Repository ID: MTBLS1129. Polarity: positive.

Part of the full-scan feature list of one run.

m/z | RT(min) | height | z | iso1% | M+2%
343.788 | 7.65 | 8.2e3 | - | - | -
385.179 | 7.65 | 4.5e3 | - | - | -
387.182 | 7.66 | 1.8e4 | 1 | 24 | 37
369.210 | 7.66 | 1.3e4 | - | - | -
313.253 | 7.66 | 9.3e3 | 1 | 33 | -
247.167 | 7.66 | 4.0e3 | - | - | -
133.062 | 7.66 | 3.7e3 | - | - | -
343.285 | 7.68 | 1.8e4 | - | - | -
546.488 | 7.68 | 5.8e3 | - | - | -
601.517 | 7.68 | 3.1e3 | - | - | -
762.602 | 7.68 | 1.6e4 | - | - | -
790.558 | 7.68 | 1.1e4 | 1 | 34 | 37
161.131 | 7.68 | 9.3e3 | - | - | -
189.163 | 7.68 | 8.6e3 | - | - | -
147.116 | 7.68 | 7.5e3 | - | - | -
193.158 | 7.68 | 7.3e3 | - | - | -
149.131 | 7.68 | 6.8e3 | - | - | -
133.100 | 7.68 | 6.5e3 | - | - | -
207.173 | 7.68 | 6.4e3 | - | - | -
720.577 | 7.68 | 4.8e3 | - | - | -
119.085 | 7.68 | 4.5e3 | - | - | -
718.575 | 7.68 | 4.0e3 | - | - | -
575.504 | 7.68 | 3.8e3 | - | - | -
797.622 | 7.68 | 3.7e3 | - | - | -
543.477 | 7.68 | 3.7e3 | - | - | -
121.100 | 7.68 | 3.6e3 | - | - | -
547.481 | 7.68 | 3.5e3 | - | - | -
711.540 | 7.68 | 3.5e3 | - | - | -
749.512 | 7.68 | 3.4e3 | - | - | -
689.409 | 7.68 | 3.1e3 | - | - | -
822.529 | 7.68 | 3.0e3 | - | - | -
835.664 | 7.69 | 1.7e4 | - | - | -
666.479 | 7.69 | 1.5e4 | - | - | -
741.535 | 7.69 | 1.4e4 | - | - | -
742.555 | 7.69 | 1.4e4 | 1 | 39 | -
757.542 | 7.69 | 1.3e4 | - | - | -
393.199 | 7.69 | 1.2e4 | 1 | 19 | -
778.539 | 7.69 | 1.2e4 | 1 | 26 | -
707.375 | 7.69 | 1.1e4 | - | - | -
816.584 | 7.69 | 1.0e4 | 1 | 37 | -
639.390 | 7.69 | 1.0e4 | 1 | 35 | 49
723.494 | 7.69 | 9.9e3 | - | - | -
175.147 | 7.69 | 9.9e3 | - | - | -
848.542 | 7.69 | 8.6e3 | 1 | 42 | -
740.553 | 7.69 | 8.4e3 | - | - | -
344.243 | 7.69 | 7.9e3 | - | - | -
808.873 | 7.69 | 7.5e3 | - | - | -
830.564 | 7.69 | 7.3e3 | - | - | -
179.142 | 7.69 | 7.2e3 | - | - | -
437.194 | 7.69 | 6.9e3 | - | - | -
750.535 | 7.69 | 6.8e3 | 1 | 55 | -
163.147 | 7.69 | 6.8e3 | - | - | -
461.188 | 7.69 | 6.7e3 | 1 | 20 | -
802.537 | 7.69 | 6.4e3 | - | - | -
341.161 | 7.69 | 6.0e3 | - | - | -
360.219 | 7.69 | 5.9e3 | - | - | -
667.491 | 7.69 | 5.7e3 | 1 | 63 | -
614.450 | 7.69 | 5.1e3 | - | - | -
469.229 | 7.69 | 4.8e3 | - | - | -
616.471 | 7.69 | 4.6e3 | 1 | 32 | -
165.125 | 7.69 | 4.5e3 | - | - | -
764.546 | 7.69 | 4.3e3 | - | - | -
858.596 | 7.69 | 4.2e3 | - | - | -
105.068 | 7.69 | 4.1e3 | - | - | -
414.272 | 7.69 | 3.9e3 | - | - | -
109.100 | 7.69 | 3.8e3 | - | - | -
817.579 | 7.69 | 3.7e3 | - | - | -
941.611 | 7.69 | 3.6e3 | 1 | 69 | 51
91.053 | 7.69 | 3.5e3 | - | - | -
837.665 | 7.69 | 3.3e3 | - | - | -
689.400 | 7.69 | 3.2e3 | - | - | -
775.364 | 7.69 | 3.2e3 | - | - | -
473.145 | 7.69 | 3.2e3 | - | - | -
335.166 | 7.69 | 2.2e4 | 1 | 22 | -
361.234 | 7.69 | 1.6e4 | 1 | 24 | -
828.550 | 7.69 | 1.4e4 | 1 | 37 | -
876.570 | 7.69 | 1.3e4 | 1 | 47 | -
793.547 | 7.69 | 1.1e4 | - | - | -
824.550 | 7.69 | 8.7e3 | - | - | -
465.235 | 7.69 | 8.0e3 | - | - | -
818.597 | 7.69 | 5.4e3 | 1 | 29 | -
221.224 | 7.69 | 5.3e3 | - | - | -
616.465 | 7.69 | 5.2e3 | 1 | 29 | -
447.249 | 7.69 | 5.0e3 | - | - | -
303.216 | 7.69 | 4.8e3 | 1 | 27 | -
709.375 | 7.69 | 4.5e3 | - | - | -
383.279 | 7.70 | 4.8e3 | - | - | -
341.303 | 7.70 | 4.2e3 | - | - | -
900.568 | 7.70 | 3.7e3 | - | - | -
909.542 | 7.70 | 3.7e3 | - | - | -
854.560 | 7.70 | 3.0e3 | - | - | -
407.256 | 7.70 | 4.2e3 | - | - | -
623.315 | 7.71 | 5.6e3 | - | - | -
218.151 | 7.71 | 3.7e3 | - | - | -
583.319 | 7.71 | 3.2e3 | - | - | -
713.445 | 7.72 | 4.5e3 | - | - | -
909.531 | 7.72 | 3.8e3 | - | - | -
450.291 | 7.72 | 6.9e3 | - | - | -
111.019 | 7.73 | 3.5e3 | - | - | -
353.263 | 7.73 | 4.1e3 | - | - | -
